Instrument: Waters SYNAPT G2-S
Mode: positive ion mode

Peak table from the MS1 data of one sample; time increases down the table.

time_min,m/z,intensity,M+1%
7.43,181.168,2.9e2,-
7.43,308.148,2.8e2,-
7.44,277.114,3.2e2,-
7.46,422.466,4.0e2,-
7.46,447.127,3.5e2,-
7.46,781.136,3.5e2,-
7.51,800.232,4.3e2,-
7.51,637.294,3.4e2,-
7.51,502.488,3.0e2,-
7.53,779.141,5.0e2,-
7.53,376.352,3.9e2,-
7.56,322.163,4.9e2,-
7.56,180.102,3.6e2,-
7.56,599.225,3.4e2,-
7.56,305.060,3.4e2,-
7.56,408.357,3.1e2,-
7.56,350.193,3.0e2,-
7.58,291.082,3.3e2,-
7.59,319.126,4.8e2,-
7.59,800.241,4.5e2,-
7.59,303.083,3.6e2,-
7.59,472.167,3.2e2,-
7.59,772.339,2.8e2,-
7.61,365.102,3.3e2,-
7.61,377.088,2.9e2,-
7.61,387.093,2.8e2,-
7.63,199.105,4.1e2,-
7.63,286.071,3.6e2,-
7.63,474.130,3.5e2,-
7.64,460.469,3.4e2,-
7.66,289.083,4.8e2,-
7.66,414.159,4.0e2,-
7.66,311.165,3.7e2,-
7.66,332.189,2.7e2,-
7.68,180.098,3.2e2,-
7.70,517.163,4.3e2,-
7.70,397.136,3.2e2,-
7.70,407.185,2.8e2,-
7.71,289.086,4.6e2,-
7.71,253.114,4.6e2,-
7.71,506.209,4.6e2,-
7.71,306.301,4.0e2,-
7.71,346.200,3.3e2,-
7.71,225.142,3.1e2,-
7.71,701.300,3.0e2,-
7.73,474.461,3.7e2,-
7.73,247.163,3.5e2,-
7.73,689.188,3.2e2,-
7.75,395.189,4.3e2,-
7.75,614.474,3.0e2,-
7.76,329.101,5.9e2,-
7.76,501.191,5.0e2,-
7.76,210.071,4.9e2,-
7.76,404.095,4.3e2,-
7.76,295.172,3.7e2,-
7.76,836.213,3.4e2,-
7.78,283.085,4.4e2,-
7.78,577.245,3.6e2,-
7.78,373.133,3.4e2,-
7.80,424.195,4.8e2,-
7.80,801.236,4.0e2,-
7.80,444.172,3.4e2,-
7.80,378.187,2.9e2,-
7.83,763.214,4.4e2,-
7.83,253.044,3.3e2,-
7.83,221.081,3.2e2,-
7.83,313.151,3.2e2,-
7.83,326.225,2.9e2,-
7.83,162.089,2.8e2,-
7.84,615.200,3.0e2,-
7.84,308.182,2.9e2,-
7.86,316.083,5.1e2,-
7.86,401.130,4.2e2,-
7.88,688.199,3.6e2,-
7.88,472.443,3.4e2,-
7.88,277.067,2.9e2,-
7.88,408.357,2.8e2,-
7.91,276.105,4.8e2,-
7.91,329.107,4.0e2,-
7.91,670.263,3.1e2,-
7.93,303.103,3.1e2,-
7.93,129.101,3.0e2,-
7.93,349.134,2.8e2,-
7.95,572.225,3.3e2,-
7.96,417.104,5.1e2,-
7.96,401.125,3.6e2,-
7.98,401.211,5.7e2,-
7.98,300.213,4.3e2,-
7.98,488.138,3.5e2,-
7.98,350.196,2.8e2,-
8.00,212.235,5.1e2,-
8.00,335.337,4.6e2,-
8.00,413.259,4.3e2,-
8.00,580.285,3.9e2,-
8.00,461.199,3.6e2,-
8.00,354.280,3.1e2,-
8.00,615.396,3.1e2,-
8.00,305.060,2.9e2,-
8.02,416.107,4.1e2,-
8.02,614.474,3.7e2,-
8.03,259.058,4.3e2,-
8.03,763.213,3.1e2,-
8.03,199.178,3.0e2,-
8.03,308.147,2.8e2,-
8.03,526.425,2.8e2,-
8.05,232.064,4.9e2,-
8.05,570.587,4.1e2,-
8.05,460.475,3.0e2,-
8.07,472.444,3.9e2,-
8.07,389.391,3.9e2,-
8.07,688.197,3.4e2,-
8.07,365.105,3.3e2,-
8.07,190.141,3.2e2,-
8.07,236.087,3.1e2,-
8.10,329.100,4.8e2,-
8.10,361.118,4.6e2,-
8.10,837.221,3.7e2,-
8.10,395.162,3.7e2,-
8.11,454.154,5.6e2,-
8.11,332.057,4.5e2,-
8.11,630.271,3.7e2,-
8.11,263.052,3.3e2,-
8.13,404.091,5.2e2,-
8.13,799.232,4.6e2,-
8.13,122.080,3.5e2,-
8.13,648.278,2.8e2,-
8.15,132.101,5.1e2,-
8.15,147.009,4.3e2,-
8.15,176.873,3.6e2,-
8.15,237.070,3.5e2,-
8.15,364.137,2.9e2,-
8.16,740.383,4.4e2,-
8.16,222.070,4.0e2,-
8.16,310.197,2.9e2,-
8.18,395.189,5.0e2,-
8.18,290.073,4.7e2,-
8.18,366.403,3.0e2,-
8.18,588.200,2.8e2,-
8.20,269.299,4.4e2,-
8.20,544.158,4.4e2,-
8.20,170.127,4.1e2,-
8.20,208.094,3.7e2,-
8.20,836.213,3.6e2,-
8.20,644.481,3.5e2,-
8.20,362.117,3.1e2,-
8.22,422.189,5.5e2,-
8.22,415.151,4.4e2,-
8.22,429.084,3.6e2,-
8.23,337.138,5.7e2,-
8.23,180.101,5.6e2,-
8.23,665.578,4.5e2,-
8.23,600.462,4.1e2,-
8.23,331.095,4.0e2,-
8.23,305.059,4.0e2,-
8.23,666.576,3.8e2,-
8.23,447.126,3.2e2,-
8.23,228.103,3.1e2,-
8.23,500.475,2.9e2,-
8.23,550.243,2.8e2,-
8.23,461.196,2.8e2,-
8.25,283.084,5.2e2,-
8.25,303.083,4.3e2,-
8.25,801.238,4.0e2,-
8.25,316.116,3.5e2,-
8.25,388.113,2.8e2,-
8.25,485.199,2.8e2,-
8.25,507.274,2.8e2,-
8.27,612.179,5.4e2,-
8.27,373.066,4.9e2,-
8.27,332.052,4.1e2,-
8.27,353.211,3.1e2,-
8.28,516.533,4.8e2,-
8.28,333.053,4.0e2,-
8.28,800.237,4.0e2,-
8.28,361.124,3.6e2,-
8.28,400.075,3.6e2,-
8.28,429.233,3.1e2,-
8.28,372.103,2.8e2,-
8.28,251.097,2.8e2,-
8.30,417.162,4.0e2,-
8.30,506.209,3.9e2,-
8.30,309.039,3.5e2,-
8.30,765.633,3.5e2,-
8.30,277.114,3.2e2,-
8.30,352.105,3.0e2,-
8.30,643.258,2.7e2,-
8.32,276.103,3.8e2,-
8.32,387.115,3.7e2,-
8.32,448.127,3.6e2,-
8.32,479.210,3.5e2,-
8.32,488.140,3.5e2,-
8.32,277.100,3.3e2,-
8.32,280.113,3.2e2,-
8.32,387.127,3.1e2,-
8.32,741.295,2.8e2,-
8.34,417.104,5.8e2,-
8.34,402.402,4.5e2,-
8.34,335.334,3.7e2,-
8.34,345.089,3.6e2,-
8.34,361.079,3.2e2,-
